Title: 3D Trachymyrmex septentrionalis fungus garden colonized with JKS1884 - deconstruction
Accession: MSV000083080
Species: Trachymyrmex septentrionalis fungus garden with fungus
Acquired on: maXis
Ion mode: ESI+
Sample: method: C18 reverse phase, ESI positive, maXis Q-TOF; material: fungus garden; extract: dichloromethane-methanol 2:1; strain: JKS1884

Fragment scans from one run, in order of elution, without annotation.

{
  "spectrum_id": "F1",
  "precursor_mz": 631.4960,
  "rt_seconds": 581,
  "data": [[474.312, 9999], [530.375, 7558], [586.436, 4008], [475.316, 2942], [531.377, 2394], [418.249, 2102], [587.442, 1592], [532.379, 583], [419.251, 468], [476.318, 406], [362.190, 339], [588.444, 274], [631.494, 178], [363.196, 117], [306.126, 109], [342.219, 104]]
}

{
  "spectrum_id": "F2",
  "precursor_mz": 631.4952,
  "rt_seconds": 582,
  "data": [[474.312, 9999], [530.374, 5390], [586.439, 2978], [475.316, 2566], [418.249, 2257], [531.378, 1892], [587.445, 1114], [419.254, 468], [476.319, 430], [362.190, 385], [532.383, 290], [588.449, 265], [629.543, 209], [342.216, 160], [631.503, 157], [306.132, 144], [324.210, 130], [226.104, 117], [477.318, 113]]
}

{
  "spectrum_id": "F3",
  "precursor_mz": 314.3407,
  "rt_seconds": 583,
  "data": [[282.314, 9999], [283.317, 1992], [226.253, 859], [268.297, 767], [244.268, 562], [195.137, 511], [142.164, 395], [254.289, 381], [188.208, 339], [156.158, 330], [312.276, 325], [227.259, 320], [118.129, 316], [282.270, 316], [170.196, 307], [312.358, 307], [198.228, 302], [240.268, 302], [115.131, 293], [171.173, 255], [175.146, 251], [301.272, 251]]
}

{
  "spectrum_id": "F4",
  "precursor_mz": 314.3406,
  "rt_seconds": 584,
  "data": [[282.314, 9999], [283.317, 1341], [314.340, 1316], [226.254, 850], [268.303, 628], [198.223, 349], [142.158, 347], [244.261, 315], [254.281, 292], [114.129, 269], [213.238, 267], [312.365, 240], [156.178, 207], [100.116, 183], [284.319, 178], [170.191, 173], [212.236, 168], [184.199, 151], [176.101, 132], [258.283, 130], [171.219, 127], [228.273, 125]]
}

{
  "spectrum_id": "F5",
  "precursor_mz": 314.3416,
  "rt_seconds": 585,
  "data": [[282.314, 9999], [283.315, 2312], [226.253, 1864], [314.337, 880], [244.264, 628], [254.283, 612], [170.188, 402], [268.295, 391], [184.209, 316], [100.115, 270], [156.177, 268], [227.251, 262], [212.236, 247], [240.268, 228], [198.222, 210], [128.145, 181], [241.266, 180], [284.317, 172], [255.279, 163], [245.271, 159], [95.090, 148], [142.154, 147]]
}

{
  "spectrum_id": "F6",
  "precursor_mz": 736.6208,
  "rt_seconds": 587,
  "data": [[474.380, 9999], [236.149, 5906], [498.376, 5581], [377.321, 5155], [378.324, 3164], [475.376, 2814], [456.364, 2030], [734.598, 1955], [187.112, 1906], [500.377, 1607], [175.115, 1545], [393.303, 1545], [419.224, 1520], [171.124, 1445], [496.372, 1432], [363.175, 1419], [159.114, 1308], [147.116, 1208], [145.098, 1171], [199.147, 1109], [451.254, 1084], [148.129, 1046]]
}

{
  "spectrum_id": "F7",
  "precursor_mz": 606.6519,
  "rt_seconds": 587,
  "data": [[606.654, 9999], [352.390, 854], [296.328, 796], [590.646, 409], [267.268, 398], [604.637, 364], [284.335, 348], [323.326, 308], [353.400, 297], [111.090, 220], [175.098, 207], [123.125, 196], [255.125, 196], [300.333, 184], [590.604, 184], [109.102, 182], [282.313, 182], [604.519, 175], [338.375, 166], [356.369, 164], [328.361, 160], [260.234, 157]]
}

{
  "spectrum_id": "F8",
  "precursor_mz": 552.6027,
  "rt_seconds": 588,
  "data": [[550.596, 9999], [552.605, 7641], [296.332, 4338], [356.390, 3466], [267.271, 3230], [357.396, 1345], [297.335, 1239], [268.278, 1149], [358.389, 857], [300.325, 743], [284.330, 740], [534.608, 720], [338.370, 680], [242.283, 669], [341.282, 657], [340.393, 614], [285.331, 555], [298.312, 480], [300.278, 460], [189.126, 389], [281.305, 378], [95.090, 362]]
}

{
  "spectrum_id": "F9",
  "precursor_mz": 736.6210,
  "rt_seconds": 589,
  "data": [[474.375, 9999], [377.319, 7354], [236.150, 5319], [498.376, 5026], [475.378, 4447], [623.377, 3621], [378.316, 2464], [567.306, 2218], [393.310, 2058], [511.259, 1305], [499.382, 1293], [456.355, 1244], [159.119, 1232], [734.598, 1194], [161.130, 1047], [411.361, 998], [119.089, 948], [182.980, 924], [328.200, 911], [385.284, 911], [135.115, 899], [215.147, 899]]
}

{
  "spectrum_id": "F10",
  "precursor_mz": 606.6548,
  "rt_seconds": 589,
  "data": [[606.654, 9999], [296.328, 648], [352.393, 339], [604.646, 302], [356.377, 236], [590.659, 214], [298.307, 212], [207.102, 210], [323.335, 210], [284.326, 204], [119.091, 171], [282.311, 168], [353.394, 166], [435.481, 160], [604.458, 150], [117.069, 136], [312.363, 125], [135.115, 119], [284.297, 119], [313.284, 119], [354.414, 119], [291.093, 113]]
}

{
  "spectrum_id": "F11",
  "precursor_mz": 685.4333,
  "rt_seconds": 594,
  "data": [[685.434, 9999], [629.367, 2287], [423.198, 711], [630.372, 587], [616.531, 576], [618.531, 502], [573.309, 422], [441.205, 369], [361.244, 342], [497.265, 295], [574.325, 260], [172.991, 236], [282.277, 227], [187.142, 224], [239.133, 215], [628.539, 215], [95.084, 213], [275.199, 209], [393.311, 204], [408.323, 204], [440.201, 201], [683.545, 192]]
}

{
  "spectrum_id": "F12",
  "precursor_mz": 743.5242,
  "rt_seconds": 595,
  "data": [[433.309, 9999], [655.436, 9330], [431.291, 7963], [335.221, 5698], [743.526, 4797], [656.442, 3569], [490.308, 3491], [432.296, 2905], [503.314, 2634], [657.444, 2624], [377.319, 2339], [701.439, 2339], [317.207, 2334], [247.131, 2272], [725.516, 2013], [434.316, 1955], [169.064, 1893], [378.327, 1888], [252.189, 1841], [505.329, 1810], [333.212, 1706], [492.315, 1695]]
}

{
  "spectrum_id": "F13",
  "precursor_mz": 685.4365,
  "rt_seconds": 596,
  "data": [[685.442, 9999], [629.372, 1793], [616.534, 1366], [630.377, 606], [249.164, 568], [423.208, 547], [375.304, 452], [573.305, 414], [441.222, 396], [617.534, 396], [361.211, 311], [393.341, 298], [417.314, 295], [193.092, 264], [155.072, 248], [385.151, 226], [669.597, 220], [119.087, 217], [151.152, 217], [361.242, 210], [368.146, 204], [574.343, 204]]
}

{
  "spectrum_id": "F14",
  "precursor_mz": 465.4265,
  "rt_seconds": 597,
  "data": [[465.428, 9999], [338.374, 247], [356.387, 142], [174.122, 93], [242.284, 86], [463.297, 86], [227.044, 72], [340.387, 71], [357.393, 68], [463.215, 66], [123.039, 65], [216.237, 63], [345.194, 61], [368.384, 59]]
}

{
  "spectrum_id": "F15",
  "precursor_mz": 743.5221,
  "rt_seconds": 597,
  "data": [[433.304, 9999], [614.431, 9887], [503.314, 7280], [431.293, 6498], [615.430, 5815], [490.302, 5048], [434.309, 4338], [743.514, 3947], [335.219, 3874], [504.320, 3149], [377.316, 2702], [616.418, 2575], [432.291, 2185], [574.399, 1882], [656.433, 1770], [333.209, 1738], [573.392, 1643], [559.373, 1634], [378.326, 1595], [247.126, 1531], [159.119, 1404], [613.424, 1332]]
}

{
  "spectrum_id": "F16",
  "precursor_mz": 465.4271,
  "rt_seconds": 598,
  "data": [[465.427, 9999], [297.236, 92], [356.387, 89], [282.320, 83], [183.174, 72], [338.380, 57]]
}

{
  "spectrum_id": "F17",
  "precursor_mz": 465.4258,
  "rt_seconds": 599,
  "data": [[465.426, 9999], [338.379, 250], [284.328, 230], [340.392, 192], [356.385, 184], [183.186, 89], [214.255, 88], [463.344, 88], [297.251, 87], [124.041, 86], [97.101, 77], [256.299, 73], [228.239, 70], [463.304, 70], [212.245, 68], [273.163, 67], [283.319, 65], [139.113, 64], [284.279, 64], [184.886, 62]]
}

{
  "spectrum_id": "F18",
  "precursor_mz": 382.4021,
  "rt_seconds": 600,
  "data": [[382.403, 9999], [380.425, 1188], [380.389, 630], [340.388, 501], [338.379, 195], [102.090, 186], [341.404, 139], [158.158, 137], [312.331, 124], [140.148, 113], [147.119, 107], [280.246, 107], [353.183, 106], [112.116, 98], [179.101, 98], [296.310, 91], [206.771, 88], [338.329, 85], [328.340, 83], [289.173, 79]]
}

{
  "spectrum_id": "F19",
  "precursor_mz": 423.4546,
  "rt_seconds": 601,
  "data": [[338.376, 9999], [267.268, 4545], [364.395, 2881], [339.381, 2800], [200.237, 2330], [111.117, 2217], [172.208, 2136], [102.094, 1925], [284.327, 1828], [170.194, 1666], [228.274, 1666], [336.380, 1521], [109.103, 1407], [408.412, 1391], [97.100, 1311], [337.309, 1311], [312.363, 1262], [173.211, 1181], [421.242, 1165], [333.133, 1149], [240.277, 1133], [376.255, 1116]]
}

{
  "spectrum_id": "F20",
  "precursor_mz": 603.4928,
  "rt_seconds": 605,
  "data": [[603.489, 9999], [298.307, 144], [601.534, 140], [601.467, 125], [600.480, 116], [284.298, 113], [215.139, 112], [267.271, 109], [284.329, 80], [340.393, 74], [267.247, 71], [323.324, 66], [352.383, 65], [207.181, 63], [198.188, 59], [435.328, 59], [437.191, 59], [557.460, 59], [173.132, 58], [354.389, 57], [429.337, 56], [588.665, 56]]
}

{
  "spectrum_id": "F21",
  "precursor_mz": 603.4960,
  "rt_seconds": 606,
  "data": [[603.496, 9999], [323.328, 327], [163.153, 274], [601.472, 274], [207.103, 258], [142.155, 184], [120.092, 173], [177.038, 163], [170.158, 150], [324.359, 150], [113.099, 145], [141.162, 145], [601.551, 140], [107.057, 138], [561.405, 136], [319.215, 133], [503.426, 131], [135.121, 127], [326.344, 124]]
}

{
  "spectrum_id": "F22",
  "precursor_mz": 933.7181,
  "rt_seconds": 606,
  "data": [[805.602, 9999], [804.611, 7836], [933.705, 3735], [806.606, 2345], [693.500, 1864], [680.488, 1706], [749.544, 1649], [303.228, 1466], [821.605, 1424], [653.458, 1417], [597.404, 1400], [807.592, 1243], [803.603, 1168], [822.615, 1094], [472.343, 1036], [845.626, 978], [471.325, 961], [570.358, 961], [541.336, 870], [598.399, 862], [206.118, 845], [526.379, 820]]
}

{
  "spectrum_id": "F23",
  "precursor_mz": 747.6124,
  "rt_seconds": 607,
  "data": [[433.302, 9999], [747.605, 7792], [657.451, 5956], [435.322, 4043], [658.439, 2986], [434.309, 1778], [745.553, 1522], [745.507, 1423], [616.448, 1293], [335.217, 1266], [745.607, 1247], [235.136, 1181], [627.445, 964], [436.341, 932], [247.132, 906], [437.323, 814], [159.113, 801], [133.103, 754], [727.519, 742], [617.453, 735], [629.473, 735], [630.447, 663]]
}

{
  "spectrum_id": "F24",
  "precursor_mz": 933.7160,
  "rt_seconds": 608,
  "data": [[805.598, 9999], [806.597, 5629], [804.622, 3642], [933.708, 2497], [803.622, 1977], [525.365, 1647], [622.480, 1561], [821.632, 1352], [277.210, 1334], [680.487, 1315], [569.377, 1258], [655.473, 1202], [195.097, 1183], [807.609, 1126], [597.390, 1107], [750.584, 1078], [585.434, 1069], [749.576, 1041], [846.612, 1031], [694.517, 1022], [764.600, 984], [681.494, 937]]
}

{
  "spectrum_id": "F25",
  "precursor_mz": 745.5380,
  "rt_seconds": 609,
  "data": [[433.305, 9999], [657.445, 3711], [434.308, 2912], [658.450, 1642], [335.217, 1544], [492.318, 1196], [745.536, 926], [505.326, 691], [435.316, 654], [727.522, 498], [247.130, 404], [659.454, 404], [728.530, 397], [493.322, 361], [506.331, 326], [336.223, 304], [317.208, 301], [576.410, 251], [616.451, 221], [629.451, 218], [451.320, 194], [378.326, 167]]
}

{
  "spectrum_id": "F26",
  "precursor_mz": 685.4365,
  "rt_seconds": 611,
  "data": [[685.436, 9999]]
}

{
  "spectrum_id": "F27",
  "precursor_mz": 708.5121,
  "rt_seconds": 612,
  "data": [[551.328, 9999], [495.266, 9408], [607.391, 7948], [663.455, 4865], [608.395, 3581], [552.333, 3322], [496.270, 2998], [664.460, 2165], [439.204, 1616], [609.402, 778], [553.337, 624], [665.464, 594], [497.271, 488], [440.207, 427], [383.142, 207]]
}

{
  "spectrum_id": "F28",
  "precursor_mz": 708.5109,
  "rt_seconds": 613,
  "data": [[551.330, 9999], [495.268, 9774], [607.393, 7328], [663.458, 3933], [552.332, 3513], [608.399, 2990], [496.272, 2942], [439.206, 1940], [664.461, 1715], [553.331, 657], [440.208, 651], [609.395, 528], [497.272, 436], [383.146, 364], [665.459, 285], [363.169, 146], [610.408, 113], [664.401, 108]]
}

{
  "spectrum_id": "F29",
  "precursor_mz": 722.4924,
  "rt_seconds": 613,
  "data": [[685.437, 9999], [495.266, 5844], [551.329, 5180], [607.392, 4279], [552.332, 2010], [608.394, 1798], [663.454, 1778], [496.271, 1643], [439.205, 1321], [664.461, 992], [686.438, 481], [440.204, 337], [553.329, 330], [497.272, 321], [609.395, 289], [665.455, 199], [495.191, 185], [383.136, 125], [685.304, 108]]
}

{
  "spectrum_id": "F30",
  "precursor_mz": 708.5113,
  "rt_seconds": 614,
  "data": [[551.327, 9999], [495.265, 9501], [607.390, 7802], [663.452, 4309], [552.333, 3213], [608.394, 2988], [496.267, 2798], [664.456, 2003], [439.202, 1750], [609.401, 942], [553.336, 588], [440.203, 560], [665.467, 540], [497.271, 446], [383.150, 260], [498.272, 214], [708.511, 211], [554.327, 136], [441.208, 128], [608.309, 122]]
}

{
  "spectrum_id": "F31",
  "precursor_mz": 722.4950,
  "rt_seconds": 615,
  "data": [[685.437, 9999], [495.266, 5185], [551.329, 5180], [607.392, 3693], [552.333, 1731], [608.396, 1693], [663.455, 1478], [496.268, 1432], [439.203, 1039], [664.457, 792], [686.443, 516], [609.398, 373], [553.337, 330], [497.276, 297], [440.201, 206], [665.463, 196]]
}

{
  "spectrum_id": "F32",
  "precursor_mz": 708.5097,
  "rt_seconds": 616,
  "data": [[551.328, 9999], [495.265, 9018], [607.391, 7987], [663.454, 4304], [552.332, 3293], [608.394, 3198], [496.268, 2837], [664.456, 1913], [439.204, 1770], [609.398, 682], [553.335, 616], [497.272, 534], [665.460, 472], [440.205, 433], [383.140, 178], [708.520, 111], [441.211, 106], [610.398, 105]]
}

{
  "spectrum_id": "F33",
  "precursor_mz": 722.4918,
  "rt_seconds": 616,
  "data": [[685.434, 9999], [551.326, 1991], [495.264, 1952], [607.390, 1203], [663.453, 604], [608.391, 546], [552.331, 521], [496.268, 453], [686.441, 436], [439.201, 401], [664.457, 331], [609.393, 125], [703.436, 121]]
}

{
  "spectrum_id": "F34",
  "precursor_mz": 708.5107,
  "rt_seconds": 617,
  "data": [[551.328, 9999], [495.265, 9530], [607.391, 7553], [663.455, 4069], [552.332, 3288], [496.269, 3098], [608.395, 3076], [439.203, 1974], [664.458, 1854], [553.336, 713], [609.398, 601], [497.272, 485], [440.209, 475], [665.461, 373], [383.140, 373], [363.167, 127], [664.391, 112]]
}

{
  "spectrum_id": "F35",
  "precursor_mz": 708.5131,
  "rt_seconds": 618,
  "data": [[551.328, 9999], [495.265, 9652], [607.389, 7206], [663.453, 3774], [552.330, 3508], [608.393, 3110], [496.267, 3100], [439.203, 2007], [664.454, 1750], [553.333, 854], [497.271, 727], [609.397, 664], [440.208, 627], [665.461, 494], [383.139, 285], [551.246, 197], [496.201, 148], [363.180, 133], [307.108, 123]]
}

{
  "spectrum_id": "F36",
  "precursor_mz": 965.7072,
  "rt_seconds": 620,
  "data": [[725.501, 9999], [837.592, 8715], [749.495, 6391], [685.462, 5263], [819.568, 5102], [726.495, 4951], [525.356, 4875], [838.583, 4567], [708.493, 4560], [750.497, 3164], [597.379, 2318], [697.469, 2284], [445.255, 2180], [669.480, 2042], [335.224, 2015], [653.473, 1926], [686.465, 1870], [207.095, 1843], [707.490, 1760], [698.465, 1720], [877.614, 1684], [526.365, 1671]]
}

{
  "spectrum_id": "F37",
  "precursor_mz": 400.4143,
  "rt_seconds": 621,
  "data": [[282.315, 9999], [344.350, 5595], [284.333, 2937], [283.315, 2351], [300.328, 1422], [144.091, 669], [345.356, 669], [301.322, 651], [122.103, 604], [285.347, 595], [265.914, 558], [130.067, 548], [310.340, 530]]
}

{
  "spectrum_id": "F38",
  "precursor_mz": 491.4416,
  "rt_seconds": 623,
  "data": [[491.442, 9999], [354.809, 963], [489.326, 658], [489.264, 602], [242.279, 578], [256.299, 570], [398.820, 546], [381.795, 530], [206.155, 521], [97.106, 514], [149.112, 514], [294.275, 482], [165.181, 425]]
}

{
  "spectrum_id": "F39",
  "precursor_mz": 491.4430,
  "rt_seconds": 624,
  "data": [[491.441, 9999], [125.130, 556], [345.220, 434], [142.991, 371], [115.970, 349], [429.289, 344], [431.365, 344], [285.064, 334], [489.363, 312], [282.303, 302], [167.032, 297], [264.074, 297], [360.826, 297], [326.817, 291], [352.826, 286], [265.102, 281], [273.157, 281]]
}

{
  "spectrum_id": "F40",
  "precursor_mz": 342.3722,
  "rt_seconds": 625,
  "data": [[254.283, 9999], [340.392, 4592], [272.294, 4292], [282.311, 2536], [342.373, 1985], [310.348, 1328], [255.293, 935], [256.299, 908], [157.177, 623], [198.219, 618], [273.294, 601], [257.306, 530], [283.323, 525], [241.273, 443], [143.035, 405], [217.229, 405], [254.205, 399], [296.333, 383], [184.204, 366], [170.193, 355], [212.148, 345], [216.235, 328]]
}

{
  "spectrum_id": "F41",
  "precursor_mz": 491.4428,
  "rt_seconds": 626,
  "data": [[491.443, 9999], [242.281, 1195], [256.301, 695], [204.058, 560], [339.367, 547], [338.380, 533], [284.325, 493], [321.167, 493], [426.799, 486], [105.074, 479], [270.253, 452], [336.150, 392], [418.308, 385], [226.884, 378], [464.485, 358]]
}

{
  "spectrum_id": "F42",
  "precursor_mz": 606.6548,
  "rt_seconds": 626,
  "data": [[606.654, 9999], [296.325, 656], [323.332, 457], [352.401, 442], [267.272, 354], [284.290, 341], [352.365, 337], [324.334, 285], [356.392, 257], [604.630, 257], [282.312, 227], [327.227, 194], [590.667, 188], [329.359, 183], [327.377, 177], [590.640, 175], [338.375, 166], [268.283, 164], [284.334, 164], [520.580, 164], [95.090, 162], [183.063, 158]]
}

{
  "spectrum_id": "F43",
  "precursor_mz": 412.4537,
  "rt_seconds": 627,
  "data": [[300.327, 9999], [284.336, 7944], [282.317, 7641], [410.476, 6547], [340.395, 5288], [301.331, 2575], [338.384, 2311], [412.456, 2242], [396.422, 1848], [285.328, 1554], [324.372, 1406], [102.093, 1180], [216.235, 1141], [283.330, 1022], [341.396, 973], [284.298, 934], [258.278, 875], [352.414, 865], [394.448, 727], [158.189, 698], [323.360, 688], [97.105, 679]]
}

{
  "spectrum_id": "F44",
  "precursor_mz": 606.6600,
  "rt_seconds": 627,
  "data": [[606.659, 9999], [296.334, 983], [352.399, 676], [604.630, 431], [282.311, 362], [353.398, 347], [284.335, 333], [267.273, 288], [268.277, 253], [590.647, 192], [352.353, 186], [354.370, 178], [281.308, 176], [300.327, 176], [323.322, 174], [324.333, 168], [604.671, 147], [325.198, 141], [209.189, 139], [284.294, 137], [268.254, 135], [356.384, 135]]
}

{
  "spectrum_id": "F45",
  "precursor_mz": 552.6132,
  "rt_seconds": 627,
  "data": [[550.640, 9999], [356.406, 5566], [296.347, 4699], [297.346, 1553], [267.279, 1477], [284.356, 1138], [357.414, 1057], [534.621, 976], [300.327, 915], [272.306, 860], [298.325, 794], [534.583, 759], [356.360, 708], [268.285, 642], [282.293, 582], [352.409, 491], [113.131, 475], [282.323, 435], [299.364, 430], [95.091, 384], [340.402, 379], [534.437, 364]]
}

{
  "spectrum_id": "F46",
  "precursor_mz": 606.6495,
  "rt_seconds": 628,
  "data": [[296.326, 9999], [323.331, 8621], [352.398, 8342], [284.333, 7906], [328.365, 7196], [300.329, 6799], [590.646, 6049], [338.385, 5217], [603.373, 4942], [109.104, 4785], [604.622, 4664], [300.288, 4271], [341.394, 3875], [604.693, 3321], [281.267, 2807], [603.525, 2768], [327.229, 2728], [248.099, 2689], [371.366, 2689], [354.375, 2648], [356.389, 2609], [603.409, 2609]]
}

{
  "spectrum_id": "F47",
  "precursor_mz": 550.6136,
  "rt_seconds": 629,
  "data": [[356.390, 9999], [296.334, 9660], [267.271, 6876], [284.332, 2742], [357.394, 2679], [548.620, 2227], [534.604, 2116], [296.301, 1977], [300.326, 1454], [535.597, 1106], [297.342, 1065], [282.318, 1036], [295.298, 1036], [268.277, 1030], [338.382, 1030], [534.573, 995], [242.281, 968], [270.317, 877], [95.087, 863], [284.294, 849], [267.238, 800], [123.122, 578]]
}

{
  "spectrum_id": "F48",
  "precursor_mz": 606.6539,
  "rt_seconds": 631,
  "data": [[606.650, 9999], [352.390, 623], [296.326, 469], [284.335, 322], [590.651, 314], [604.643, 309], [323.188, 225], [324.336, 213], [267.271, 186], [328.352, 184], [323.326, 172], [268.270, 164], [340.398, 164], [329.240, 153], [588.638, 141], [111.112, 139], [97.102, 137], [165.088, 136], [354.368, 117], [525.711, 113], [285.335, 109], [356.384, 109]]
}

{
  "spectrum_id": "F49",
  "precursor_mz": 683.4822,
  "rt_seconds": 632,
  "data": [[615.495, 9999], [616.496, 4165], [617.506, 722], [337.272, 630], [313.274, 472], [680.733, 451], [359.258, 345], [681.527, 324], [618.518, 306], [505.343, 278], [680.440, 278], [337.244, 261], [681.564, 261], [204.184, 253], [426.356, 253], [551.330, 253], [293.121, 246], [336.857, 246], [188.116, 239], [496.260, 236], [101.070, 232], [431.293, 211]]
}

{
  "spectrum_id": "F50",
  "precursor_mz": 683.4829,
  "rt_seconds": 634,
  "data": [[615.497, 9999], [616.499, 4521], [617.493, 1409], [359.253, 1291], [679.723, 806], [377.319, 782], [313.274, 641], [337.264, 626], [99.039, 540], [219.210, 540], [149.134, 524], [292.142, 516], [552.353, 509], [615.417, 485], [403.218, 469], [136.059, 454], [681.252, 438], [335.262, 423], [357.370, 415]]
}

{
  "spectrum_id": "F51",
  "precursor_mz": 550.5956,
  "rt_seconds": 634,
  "data": [[550.593, 9999], [356.390, 4843], [267.266, 3994], [296.329, 2287], [548.610, 1732], [268.272, 970], [357.393, 729], [534.587, 707], [300.319, 653], [338.373, 552], [284.333, 530], [297.318, 458], [270.317, 447], [352.390, 390], [98.108, 364], [272.294, 353], [339.388, 350], [535.605, 307], [296.292, 296], [178.079, 278], [517.545, 274], [298.347, 267]]
}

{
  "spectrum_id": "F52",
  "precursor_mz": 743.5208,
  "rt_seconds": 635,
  "data": [[433.307, 9999], [333.201, 4416], [434.311, 3115], [743.521, 1704], [492.318, 1027], [377.321, 983], [334.204, 751], [505.321, 695], [617.417, 548], [307.170, 399], [149.134, 355], [506.320, 342], [378.303, 334], [533.357, 304], [381.197, 298], [725.511, 252], [477.316, 244], [519.328, 232], [157.104, 229], [474.325, 224], [163.145, 221], [435.254, 221]]
}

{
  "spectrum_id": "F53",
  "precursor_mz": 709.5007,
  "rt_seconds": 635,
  "data": [[641.511, 9999], [642.510, 5961], [607.379, 2241], [663.454, 2151], [495.266, 1788], [551.326, 1788], [608.396, 1144], [643.511, 907], [339.295, 892], [552.322, 892], [496.264, 751], [159.118, 589], [664.436, 584], [359.252, 539], [131.089, 458], [642.441, 433], [380.347, 383], [159.082, 373], [375.295, 363], [707.421, 358], [440.200, 348], [383.347, 343]]
}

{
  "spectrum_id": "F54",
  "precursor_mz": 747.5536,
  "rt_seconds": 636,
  "data": [[433.306, 9999], [617.414, 6303], [434.313, 4096], [618.420, 3039], [747.552, 2209], [435.313, 1224], [207.097, 1128], [619.430, 706], [505.318, 676], [492.321, 610], [337.241, 382], [449.299, 333], [316.174, 319], [547.370, 310], [729.555, 307], [451.311, 300], [333.202, 298], [378.330, 281], [367.182, 267], [319.229, 258], [334.207, 251], [389.247, 251]]
}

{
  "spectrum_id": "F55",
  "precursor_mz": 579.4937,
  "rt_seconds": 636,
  "data": [[579.494, 9999], [300.324, 1099], [284.328, 500], [576.639, 457], [295.296, 429], [577.603, 375], [577.651, 287], [298.312, 272], [356.387, 267], [268.295, 259], [282.314, 244], [324.359, 233], [270.309, 209], [326.378, 209], [177.056, 200], [323.338, 172], [562.630, 170], [338.366, 157], [267.271, 155], [326.300, 153], [200.197, 151], [269.308, 151]]
}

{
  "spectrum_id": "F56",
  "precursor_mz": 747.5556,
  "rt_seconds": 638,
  "data": [[433.310, 9999], [617.420, 6620], [434.308, 2289], [618.419, 1935], [747.553, 1683], [207.098, 729], [619.439, 488], [300.323, 480], [505.331, 414], [208.105, 408], [337.232, 397], [434.270, 384], [449.312, 354], [319.225, 345], [333.215, 334], [605.430, 301], [745.481, 269], [729.540, 263], [261.108, 249], [600.411, 241], [677.600, 236], [557.397, 230]]
}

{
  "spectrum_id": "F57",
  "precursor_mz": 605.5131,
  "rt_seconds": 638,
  "data": [[605.512, 9999], [352.387, 668], [323.326, 655], [296.331, 638], [267.269, 425], [95.087, 381], [324.335, 368], [284.336, 275], [590.654, 273], [603.416, 269], [354.376, 237], [328.368, 226], [340.396, 220], [356.384, 201], [100.083, 175], [602.517, 165], [327.228, 146], [350.165, 140], [217.129, 133], [521.585, 131], [437.322, 129], [97.102, 125]]
}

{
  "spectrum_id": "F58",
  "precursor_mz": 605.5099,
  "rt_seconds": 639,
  "data": [[605.512, 9999], [323.330, 911], [352.393, 424], [296.330, 364], [356.387, 274], [284.329, 236], [590.648, 236], [603.414, 221], [504.557, 201], [340.386, 198], [282.312, 196], [354.357, 186], [144.106, 173], [111.124, 163], [506.564, 156], [163.074, 151], [277.177, 148], [369.388, 148], [279.187, 141], [324.197, 141], [561.302, 136], [602.684, 133]]
}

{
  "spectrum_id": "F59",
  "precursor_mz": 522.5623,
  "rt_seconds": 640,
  "data": [[522.564, 9999], [268.299, 1067], [270.319, 1026], [370.367, 761], [267.269, 724], [239.239, 720], [520.577, 673], [270.281, 503], [296.330, 422], [284.330, 410], [300.330, 399], [323.334, 383], [352.362, 362], [298.306, 357], [354.361, 295], [282.315, 286], [356.392, 261], [506.560, 244], [256.297, 228], [353.359, 228], [336.357, 214], [338.377, 203]]
}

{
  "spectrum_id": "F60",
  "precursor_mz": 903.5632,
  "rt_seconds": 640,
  "data": [[520.245, 9999], [606.281, 8310], [903.571, 6557], [607.286, 3618], [635.280, 3498], [519.237, 3488], [575.259, 3054], [521.245, 2851], [492.244, 2617], [886.560, 2148], [548.269, 2141], [459.211, 1777], [608.304, 1527], [505.217, 1494], [460.220, 1203], [515.236, 1123], [636.288, 1050], [593.284, 953], [703.350, 929], [887.561, 929], [547.266, 832], [609.307, 816]]
}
